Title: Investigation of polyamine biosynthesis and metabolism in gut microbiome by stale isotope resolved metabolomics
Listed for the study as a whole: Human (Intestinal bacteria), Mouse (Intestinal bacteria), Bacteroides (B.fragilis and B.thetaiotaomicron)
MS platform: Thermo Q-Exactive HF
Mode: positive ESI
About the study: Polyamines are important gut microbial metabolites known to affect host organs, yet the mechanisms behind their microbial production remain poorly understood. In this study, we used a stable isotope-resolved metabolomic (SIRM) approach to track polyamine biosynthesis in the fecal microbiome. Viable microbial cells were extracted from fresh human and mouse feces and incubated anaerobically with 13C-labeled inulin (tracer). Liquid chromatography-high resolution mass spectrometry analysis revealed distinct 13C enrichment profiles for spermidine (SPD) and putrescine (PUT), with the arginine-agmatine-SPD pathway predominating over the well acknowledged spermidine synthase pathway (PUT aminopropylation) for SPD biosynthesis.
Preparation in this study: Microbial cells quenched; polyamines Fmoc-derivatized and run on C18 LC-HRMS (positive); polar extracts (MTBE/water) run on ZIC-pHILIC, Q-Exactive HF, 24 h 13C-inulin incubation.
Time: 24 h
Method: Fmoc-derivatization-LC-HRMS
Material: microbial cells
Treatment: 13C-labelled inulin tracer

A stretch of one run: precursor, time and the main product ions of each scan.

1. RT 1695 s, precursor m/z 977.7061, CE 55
strong (>30%): 494.4483 945.5303 177.7841 70.0237

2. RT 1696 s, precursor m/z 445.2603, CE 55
strong (>30%): 134.0706 111.0119 223.0831 208.8737

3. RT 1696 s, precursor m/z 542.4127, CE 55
strong (>30%): 472.5457 289.0491 512.6069 243.2728 78.9054 51.9608

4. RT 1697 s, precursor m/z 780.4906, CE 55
strong (>30%): 706.2021 486.7577 765.3398 569.4450 387.3495 184.1500 457.4975 58.8970

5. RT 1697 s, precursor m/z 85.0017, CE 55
strong (>30%): 56.2978 71.4471

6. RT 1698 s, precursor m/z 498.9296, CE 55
strong (>30%): 159.9316 219.3389 60.4063 106.7126 58.8582 70.0237 68.8172 56.5508 56.5086

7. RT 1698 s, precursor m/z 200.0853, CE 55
strong (>30%): 132.1972 167.0536 103.3542 73.3541 96.7067 52.7010 63.7228 89.9959 63.2295 58.0735

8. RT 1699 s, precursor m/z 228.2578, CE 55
strong (>30%): 113.1483 90.1260 203.7812 91.9636

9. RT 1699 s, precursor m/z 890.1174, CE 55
strong (>30%): 421.1491 132.9437 505.6967 861.4136 195.2278

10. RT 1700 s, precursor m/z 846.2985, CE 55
strong (>30%): 398.4574 543.7975 163.4732 109.9027 60.1824

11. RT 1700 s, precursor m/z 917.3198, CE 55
strong (>30%): 597.1099 117.9343 782.7074 552.2744 153.1036 419.6618

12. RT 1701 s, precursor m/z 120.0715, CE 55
strong (>30%): 99.8458 108.6924 104.7913 79.6355 51.5802 77.1097

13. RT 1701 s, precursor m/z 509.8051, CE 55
strong (>30%): 375.0436 420.4281 227.0020 63.9008 144.1106 63.9624

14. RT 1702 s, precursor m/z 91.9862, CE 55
strong (>30%): 74.0699 65.9114 77.9800 66.0402 86.0789 59.0044 52.9473 60.0706 66.9018 53.9007 56.0502 50.9904 53.9390

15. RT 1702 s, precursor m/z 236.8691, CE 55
strong (>30%): 106.8298 103.4319 52.1499 51.3097

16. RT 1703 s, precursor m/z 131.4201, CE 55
strong (>30%): 88.4396 59.5371 63.2938 67.6461 50.9046

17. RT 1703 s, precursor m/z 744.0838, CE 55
strong (>30%): 318.9738 91.8874 241.8085 256.9377

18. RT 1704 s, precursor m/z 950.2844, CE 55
strong (>30%): 610.3865 523.9029 123.0762 119.9321 124.8781 236.7635 71.8816 71.0586

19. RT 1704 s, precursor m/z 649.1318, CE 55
strong (>30%): 140.6534 320.6452 304.8948 304.8102 122.4232 60.5743 70.3101 63.3210

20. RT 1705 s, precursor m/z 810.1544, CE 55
strong (>30%): 779.4265 119.9059 534.2482 127.9839 135.0108 60.0092

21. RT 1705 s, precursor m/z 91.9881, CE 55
strong (>30%): 59.5076 54.0712 63.0117 58.4007 61.8347 57.0742 51.1050

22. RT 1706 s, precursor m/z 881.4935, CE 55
strong (>30%): 878.3309 527.2108 81.0634 71.8874

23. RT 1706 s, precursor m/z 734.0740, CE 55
strong (>30%): 417.7935 621.2855 588.7383 110.9459 147.1543 72.0125

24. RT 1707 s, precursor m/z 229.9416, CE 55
strong (>30%): 139.0537 123.8965 98.1348 75.9740 74.9912

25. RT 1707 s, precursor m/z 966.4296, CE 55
strong (>30%): 462.4091 578.0203 519.1978 203.7651 202.9857

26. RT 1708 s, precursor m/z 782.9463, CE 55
strong (>30%): 354.3999 457.8148 114.0533 324.3307 756.0511 331.9453 76.9950 115.9234 112.8439 106.0508

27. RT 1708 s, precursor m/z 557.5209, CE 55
strong (>30%): 87.4713 402.2585 58.7217 201.5936 93.2098 87.5221 65.1235 82.8695

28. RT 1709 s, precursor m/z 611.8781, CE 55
strong (>30%): 422.8800 286.8746 218.2300 83.6468 98.2436 148.4945 55.3129 54.5632 61.4517

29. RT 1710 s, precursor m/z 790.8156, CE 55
strong (>30%): 321.6757 199.1935 464.2725 268.0150 110.1160

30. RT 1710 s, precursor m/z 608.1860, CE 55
strong (>30%): 352.2873 162.0483 278.3250 465.2320
